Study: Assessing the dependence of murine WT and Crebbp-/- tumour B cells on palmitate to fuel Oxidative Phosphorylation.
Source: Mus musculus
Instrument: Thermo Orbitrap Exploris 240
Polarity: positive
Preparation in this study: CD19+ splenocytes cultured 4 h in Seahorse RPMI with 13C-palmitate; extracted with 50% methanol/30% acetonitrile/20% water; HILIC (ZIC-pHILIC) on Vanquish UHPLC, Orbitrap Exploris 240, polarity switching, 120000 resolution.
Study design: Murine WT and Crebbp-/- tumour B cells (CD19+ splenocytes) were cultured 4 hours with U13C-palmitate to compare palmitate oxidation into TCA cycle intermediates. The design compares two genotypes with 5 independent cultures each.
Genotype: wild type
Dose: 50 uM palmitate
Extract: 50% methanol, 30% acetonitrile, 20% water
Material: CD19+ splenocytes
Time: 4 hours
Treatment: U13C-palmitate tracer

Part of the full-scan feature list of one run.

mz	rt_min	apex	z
110.060	2.60	2.8e5	-
538.387	2.60	2.7e5	-
544.340	2.60	2.6e5	-
299.149	2.60	2.6e5	-
240.171	2.60	2.4e5	-
466.329	2.60	2.4e5	-
398.327	2.60	2.3e5	-
162.128	2.60	2.0e5	-
242.284	2.60	1.9e5	-
227.164	2.60	1.3e5	-
181.134	2.60	1.2e5	-
602.349	2.60	1.2e5	-
213.149	2.60	1.1e5	-
424.363	2.60	1.0e5	-
526.432	2.60	1.0e5	-
421.234	2.60	1.0e5	-
82.053	2.60	9.6e4	-
283.227	2.60	9.2e4	-
197.117	2.60	8.8e4	-
225.112	2.60	8.0e4	-
420.332	2.60	6.3e4	-
279.093	2.60	5.8e4	-
230.139	2.60	5.7e4	-
195.149	2.60	5.6e4	-
206.139	2.62	9.8e5	-
518.322	2.62	9.3e5	1
344.280	2.62	5.9e5	-
265.166	2.62	5.5e5	-
232.118	2.62	5.1e5	-
512.394	2.62	5.0e5	-
416.337	2.62	4.8e5	-
214.253	2.62	4.8e5	-
260.128	2.62	4.7e5	-
261.121	2.62	4.4e5	-
237.123	2.62	4.4e5	-
188.128	2.62	3.8e5	-
183.102	2.62	3.7e5	-
343.296	2.62	3.6e5	-
244.133	2.62	3.5e5	-
217.155	2.62	3.5e5	-
306.181	2.62	3.4e5	-
83.060	2.62	3.4e5	-
134.081	2.62	3.4e5	-
386.358	2.62	3.3e5	-
198.112	2.62	3.1e5	-
201.112	2.62	3.0e5	-
316.248	2.62	3.0e5	-
508.376	2.62	3.0e5	-
126.091	2.62	2.9e5	-
251.139	2.62	2.9e5	-
225.123	2.62	2.6e5	-
256.166	2.62	2.6e5	-
272.186	2.62	2.4e5	-
180.102	2.62	2.4e5	-
244.118	2.62	2.4e5	-
574.317	2.62	2.2e5	-
392.192	2.62	2.2e5	-
222.112	2.62	2.1e5	-
226.107	2.62	2.1e5	-
202.107	2.62	2.1e5	-
224.128	2.62	2.0e5	-
209.128	2.62	2.0e5	-
288.144	2.62	2.0e5	-
210.112	2.62	2.0e5	-
286.201	2.62	1.8e5	-
300.144	2.62	1.8e5	-
184.133	2.62	1.8e5	-
399.213	2.62	1.7e5	-
246.134	2.62	1.7e5	-
166.086	2.62	1.7e5	-
240.123	2.62	1.6e5	-
112.076	2.62	1.6e5	-
284.295	2.62	1.6e5	-
230.102	2.62	1.6e5	-
227.139	2.62	1.5e5	-
230.175	2.62	1.5e5	-
318.155	2.62	1.5e5	-
212.164	2.62	1.5e5	-
295.165	2.62	1.4e5	-
331.187	2.62	1.4e5	-
254.139	2.62	1.4e5	-
196.097	2.62	1.3e5	-
299.160	2.62	1.3e5	-
216.159	2.62	1.3e5	-
142.086	2.62	1.3e5	-
272.113	2.62	1.2e5	-
216.123	2.62	1.1e5	-
182.081	2.62	1.1e5	-
283.165	2.62	1.1e5	-
207.113	2.62	1.1e5	-
125.071	2.62	1.1e5	-
168.102	2.62	1.1e5	-
217.107	2.62	1.1e5	-
294.134	2.62	1.1e5	-
268.154	2.62	1.0e5	-
202.144	2.62	1.0e5	-
223.144	2.62	1.0e5	-
308.197	2.62	9.7e4	-
185.092	2.62	9.6e4	-
213.112	2.62	9.6e4	-
